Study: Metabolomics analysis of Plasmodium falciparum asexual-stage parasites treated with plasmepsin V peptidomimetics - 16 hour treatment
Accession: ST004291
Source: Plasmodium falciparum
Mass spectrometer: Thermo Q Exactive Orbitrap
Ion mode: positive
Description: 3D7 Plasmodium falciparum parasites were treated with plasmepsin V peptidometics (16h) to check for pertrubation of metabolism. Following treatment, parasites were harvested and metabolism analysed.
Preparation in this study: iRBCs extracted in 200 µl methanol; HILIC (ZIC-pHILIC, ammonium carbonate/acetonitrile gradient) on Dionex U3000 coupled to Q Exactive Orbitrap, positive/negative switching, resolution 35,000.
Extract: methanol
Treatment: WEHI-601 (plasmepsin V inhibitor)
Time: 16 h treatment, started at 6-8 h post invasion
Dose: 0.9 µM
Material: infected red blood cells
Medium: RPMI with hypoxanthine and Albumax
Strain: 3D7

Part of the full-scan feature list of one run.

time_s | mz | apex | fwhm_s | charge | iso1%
476 | 340.336 | 4.3e4 | 8 | - | -
476 | 196.078 | 4.1e4 | 9 | - | -
477 | 150.055 | 1.5e5 | 10 | - | -
477 | 1105.735 | 6.5e4 | 9 | - | -
477 | 592.798 | 5.5e4 | 17 | - | -
477 | 539.847 | 5.5e4 | 21 | - | -
477 | 1012.741 | 5.1e4 | 9 | - | -
477 | 760.790 | 4.9e4 | 27 | - | -
477 | 230.139 | 3.7e4 | 31 | - | -
477 | 838.680 | 3.7e4 | 17 | - | -
478 | 486.867 | 2.6e5 | 108 | - | -
478 | 219.134 | 6.6e4 | 4 | - | -
478 | 475.873 | 5.7e4 | 6 | - | -
478 | 928.755 | 4.7e4 | 11 | - | -
478 | 231.185 | 4.2e4 | 16 | - | -
478 | 302.565 | 3.9e4 | 11 | - | -
479 | 570.846 | 2.1e5 | 102 | - | -
479 | 654.828 | 1.9e5 | 106 | - | -
479 | 527.886 | 7.6e4 | 7 | - | -
479 | 614.808 | 6.6e4 | 25 | - | -
479 | 1147.730 | 6.2e4 | 6 | - | -
479 | 169.949 | 4.5e4 | 12 | - | -
479 | 393.311 | 4.0e4 | 12 | - | -
480 | 692.420 | 4.2e4 | 9 | - | -
481 | 862.809 | 1.2e5 | 70 | - | -
481 | 979.762 | 8.8e4 | 15 | - | -
481 | 128.943 | 5.5e4 | 12 | - | -
482 | 146.980 | 1.4e5 | 124 | - | -
482 | 208.938 | 8.9e4 | 34 | - | -
482 | 612.835 | 6.6e4 | 4 | - | -
482 | 128.965 | 5.4e4 | 10 | - | -
482 | 1063.746 | 5.3e4 | 36 | - | -
482 | 1011.267 | 5.1e4 | 16 | - | -
482 | 844.776 | 4.2e4 | 9 | - | -
483 | 194.067 | 2.4e5 | 12 | - | -
483 | 1010.765 | 1.2e5 | 27 | - | -
483 | 669.937 | 5.0e4 | 7 | - | -
483 | 381.903 | 4.4e4 | 12 | - | -
483 | 103.050 | 1.5e5 | 9 | - | -
483 | 696.817 | 5.8e4 | 5 | - | -
483 | 300.705 | 4.6e4 | 9 | - | -
484 | 1095.246 | 4.0e4 | 10 | - | -
484 | 827.328 | 4.0e4 | 15 | - | -
484 | 790.319 | 3.9e4 | 13 | - | -
485 | 885.793 | 5.0e4 | 14 | - | -
485 | 759.320 | 4.2e4 | 10 | - | -
485 | 720.773 | 3.8e4 | 9 | - | -
486 | 721.367 | 1.3e5 | 15 | 1 | 42
486 | 601.846 | 1.0e5 | 121 | - | -
486 | 805.347 | 8.1e4 | 14 | - | -
486 | 342.264 | 7.6e4 | 5 | - | -
486 | 453.276 | 7.3e4 | 24 | - | -
486 | 379.148 | 6.1e4 | 6 | - | -
486 | 717.331 | 4.4e4 | 10 | - | -
487 | 677.376 | 1.1e5 | 13 | 1 | 38
487 | 531.255 | 8.1e4 | 13 | - | -
487 | 145.097 | 5.0e4 | 9 | - | -
488 | 1136.739 | 1.2e5 | 31 | - | -
488 | 743.347 | 8.0e4 | 9 | - | -
488 | 233.157 | 4.6e4 | 6 | - | -
489 | 659.365 | 1.5e5 | 10 | 1 | 42
489 | 361.139 | 1.1e5 | 12 | - | -
489 | 342.243 | 5.3e4 | 7 | - | -
489 | 363.147 | 4.6e4 | 19 | - | -
489 | 383.169 | 4.5e4 | 12 | - | -
489 | 782.773 | 4.2e4 | 7 | - | -
490 | 244.081 | 7.3e4 | 7 | - | -
490 | 707.810 | 5.1e4 | 7 | - | -
490 | 263.138 | 4.1e4 | 10 | - | -
490 | 698.542 | 3.7e4 | 13 | - | -
491 | 232.154 | 3.4e5 | 14 | - | -
492 | 274.934 | 2.6e5 | 114 | - | -
492 | 822.792 | 1.2e5 | 104 | - | -
492 | 128.963 | 4.8e4 | 6 | - | -
492 | 373.231 | 4.4e4 | 5 | - | -
492 | 236.922 | 4.2e4 | 9 | - | -
493 | 358.918 | 3.7e5 | 106 | - | -
493 | 747.828 | 1.6e5 | 115 | - | -
493 | 129.957 | 1.1e5 | 107 | - | -
493 | 281.189 | 7.1e4 | 14 | - | -
494 | 248.147 | 2.4e5 | 13 | - | -
494 | 442.901 | 2.0e5 | 105 | - | -
494 | 435.854 | 6.0e4 | 9 | - | -
494 | 177.091 | 5.3e4 | 14 | - | -
494 | 340.314 | 4.7e4 | 9 | - | -
496 | 188.070 | 1.3e5 | 11 | - | -
496 | 114.055 | 8.1e4 | 18 | - | -
496 | 340.191 | 6.0e4 | 12 | - | -
496 | 948.767 | 5.3e4 | 14 | - | -
496 | 1083.751 | 4.9e4 | 8 | - | -
496 | 675.337 | 4.2e4 | 9 | - | -
496 | 193.142 | 4.1e4 | 6 | - | -
497 | 363.244 | 5.2e4 | 6 | - | -
498 | 130.958 | 7.1e4 | 22 | - | -
498 | 341.885 | 4.3e4 | 19 | - | -
499 | 1052.758 | 1.5e5 | 112 | 1 | 23
499 | 150.026 | 3.9e4 | 17 | - | -
500 | 413.859 | 1.6e5 | 55 | - | -
500 | 365.127 | 6.7e4 | 7 | - | -
500 | 277.730 | 3.9e4 | 22 | - | -
500 | 497.306 | 3.8e4 | 9 | - | -
501 | 180.065 | 1.4e5 | 12 | - | -
501 | 176.037 | 8.0e4 | 12 | - | -
501 | 393.863 | 7.6e4 | 9 | - | -
501 | 464.835 | 6.7e4 | 18 | - | -
501 | 864.785 | 6.6e4 | 6 | - | -
501 | 227.152 | 6.2e4 | 16 | - | -
501 | 239.089 | 5.8e4 | 7 | - | -
501 | 235.080 | 5.4e4 | 4 | - | -
501 | 191.048 | 5.0e4 | 8 | - | -
501 | 95.060 | 4.7e4 | 12 | - | -
501 | 365.206 | 4.2e4 | 14 | - | -
501 | 100.112 | 9.8e4 | 60 | - | -
501 | 506.873 | 7.5e4 | 11 | - | -
501 | 466.843 | 6.1e4 | 11 | - | -
501 | 612.836 | 6.1e4 | 7 | - | -
501 | 559.854 | 5.8e4 | 7 | - | -
501 | 885.293 | 4.3e4 | 17 | - | -
502 | 946.792 | 1.1e5 | 110 | - | -
502 | 957.783 | 1.0e5 | 37 | - | -
502 | 780.798 | 7.1e4 | 5 | - | -
502 | 1262.710 | 4.9e4 | 14 | - | -
502 | 928.753 | 4.5e4 | 11 | - | -
502 | 969.274 | 3.9e4 | 16 | 2 | 148
503 | 927.282 | 5.9e4 | 7 | - | -
504 | 276.180 | 7.9e4 | 13 | - | -
504 | 717.329 | 5.0e4 | 9 | - | -
505 | 199.169 | 5.7e4 | 10 | - | -
505 | 128.070 | 5.2e4 | 5 | - | -
505 | 134.081 | 4.6e4 | 10 | - | -
506 | 769.809 | 1.1e5 | 24 | - | -
506 | 340.190 | 7.1e4 | 8 | - | -
506 | 128.971 | 6.4e4 | 7 | - | -
506 | 227.138 | 6.0e4 | 8 | - | -
506 | 314.280 | 4.6e4 | 16 | - | -
507 | 188.032 | 4.6e4 | 20 | - | -
507 | 1053.257 | 4.2e4 | 6 | - | -
507 | 381.904 | 4.0e4 | 7 | - | -
507 | 782.773 | 3.9e4 | 9 | - | -
507 | 372.249 | 3.8e4 | 13 | - | -
507 | 440.249 | 3.7e4 | 25 | - | -
508 | 305.123 | 7.5e4 | 13 | - | -
508 | 788.672 | 4.5e4 | 5 | - | -
509 | 134.027 | 2.7e5 | 15 | - | -
509 | 1094.748 | 8.7e4 | 25 | - | -
509 | 612.835 | 6.4e4 | 5 | - | -
509 | 453.277 | 6.4e4 | 7 | - | -
509 | 843.301 | 5.6e4 | 10 | - | -
509 | 885.792 | 5.4e4 | 12 | - | -
509 | 151.032 | 4.6e4 | 5 | - | -
509 | 1147.726 | 4.2e4 | 18 | - | -
509 | 215.128 | 4.0e4 | 10 | - | -
509 | 1011.767 | 3.9e4 | 17 | - | -
510 | 663.847 | 1.5e5 | 116 | - | -
510 | 185.042 | 5.4e4 | 6 | - | -
510 | 249.205 | 3.7e4 | 11 | - | -
511 | 1032.749 | 5.0e4 | 21 | - | -
511 | 302.117 | 4.4e4 | 9 | - | -
512 | 486.835 | 1.3e5 | 82 | - | -
513 | 268.103 | 3.0e5 | 16 | 1 | 6
513 | 242.099 | 2.4e5 | 14 | 1 | 8
513 | 352.753 | 6.1e4 | 17 | - | -
513 | 128.963 | 5.5e4 | 7 | - | -
515 | 926.784 | 1.4e5 | 13 | 1 | 25
515 | 128.936 | 8.8e4 | 6 | - | -
515 | 128.973 | 6.7e4 | 8 | - | -
515 | 1095.744 | 4.8e4 | 6 | - | -
515 | 875.769 | 4.3e4 | 7 | - | -
516 | 1189.720 | 5.1e4 | 14 | - | -
516 | 1053.760 | 4.6e4 | 15 | - | -
516 | 128.967 | 4.6e4 | 10 | - | -
516 | 526.372 | 4.5e4 | 7 | - | -
516 | 499.827 | 4.1e4 | 26 | - | -
517 | 175.082 | 8.7e4 | 11 | - | -
517 | 1114.755 | 6.7e4 | 35 | - | -
517 | 257.150 | 3.9e4 | 8 | - | -
518 | 853.792 | 1.1e5 | 18 | - | -
518 | 197.064 | 8.0e4 | 9 | - | -
518 | 801.310 | 6.2e4 | 13 | - | -
518 | 245.095 | 4.9e4 | 5 | - | -
518 | 262.645 | 4.9e4 | 7 | - | -
518 | 303.152 | 4.6e4 | 7 | - | -
518 | 251.069 | 3.8e4 | 11 | - | -
519 | 579.864 | 9.7e4 | 79 | - | -
519 | 453.277 | 6.8e4 | 9 | - | -
519 | 1273.703 | 4.8e4 | 4 | - | -
519 | 1012.736 | 4.3e4 | 16 | - | -
520 | 643.837 | 1.1e5 | 35 | - | -
520 | 906.774 | 9.0e4 | 34 | - | -
520 | 760.788 | 6.6e4 | 16 | - | -
520 | 239.113 | 4.4e4 | 5 | - | -
520 | 864.783 | 5.0e4 | 18 | - | -
520 | 212.085 | 4.3e4 | 4 | - | -
520 | 180.102 | 3.8e4 | 10 | - | -
521 | 1125.746 | 4.5e4 | 12 | - | -
522 | 302.149 | 2.1e5 | 29 | - | -
522 | 215.139 | 1.3e5 | 29 | - | -
522 | 383.216 | 7.7e4 | 66 | - | -
522 | 1220.718 | 7.4e4 | 12 | - | -
522 | 592.831 | 6.0e4 | 9 | - | -
